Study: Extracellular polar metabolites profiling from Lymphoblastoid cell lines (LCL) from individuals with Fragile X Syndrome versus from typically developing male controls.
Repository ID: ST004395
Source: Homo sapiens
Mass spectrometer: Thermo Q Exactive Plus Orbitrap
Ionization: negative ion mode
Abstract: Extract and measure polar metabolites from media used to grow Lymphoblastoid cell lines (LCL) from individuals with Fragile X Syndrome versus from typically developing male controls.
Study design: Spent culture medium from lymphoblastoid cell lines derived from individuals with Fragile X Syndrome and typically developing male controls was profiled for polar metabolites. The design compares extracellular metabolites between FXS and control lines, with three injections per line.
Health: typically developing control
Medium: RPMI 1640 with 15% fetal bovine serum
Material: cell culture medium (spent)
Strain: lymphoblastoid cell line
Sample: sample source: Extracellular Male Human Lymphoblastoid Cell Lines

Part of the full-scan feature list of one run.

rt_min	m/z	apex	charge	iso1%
5.06	221.104	5.9e4	-	-
5.06	199.081	5.7e4	-	-
5.06	236.870	5.6e4	-	-
5.06	226.092	4.9e4	-	-
5.06	135.944	4.7e4	-	-
5.08	92.928	9.4e4	-	-
5.08	300.039	8.8e4	-	-
5.08	238.870	7.0e4	-	-
5.08	288.986	6.8e4	-	-
5.08	162.892	6.8e4	-	-
5.08	219.175	6.7e4	-	-
5.08	269.979	5.9e4	-	-
5.11	189.057	2.8e5	-	-
5.11	157.012	1.2e5	-	-
5.11	162.959	7.6e4	-	-
5.11	234.956	5.8e4	-	-
5.13	89.032	3.4e5	-	-
5.13	292.140	2.3e5	-	-
5.13	188.061	7.1e4	-	-
5.15	225.089	3.3e5	-	-
5.15	96.976	1.1e5	-	-
5.15	259.095	6.9e4	-	-
5.15	231.100	6.2e4	-	-
5.15	227.068	5.7e4	-	-
5.15	261.089	5.5e4	-	-
5.15	236.094	4.8e4	-	-
5.18	89.013	3.7e5	-	-
5.18	243.968	3.0e5	-	-
5.18	339.095	8.1e4	-	-
5.18	265.058	6.4e4	-	-
5.18	231.006	4.8e4	-	-
5.20	171.946	4.4e5	-	-
5.20	257.240	6.7e4	-	-
5.20	272.019	6.4e4	-	-
5.20	242.872	5.8e4	-	-
5.20	261.222	4.7e4	-	-
5.22	201.905	9.6e4	-	-
5.22	273.076	7.4e4	-	-
5.22	311.126	6.6e4	-	-
5.22	256.084	6.5e4	-	-
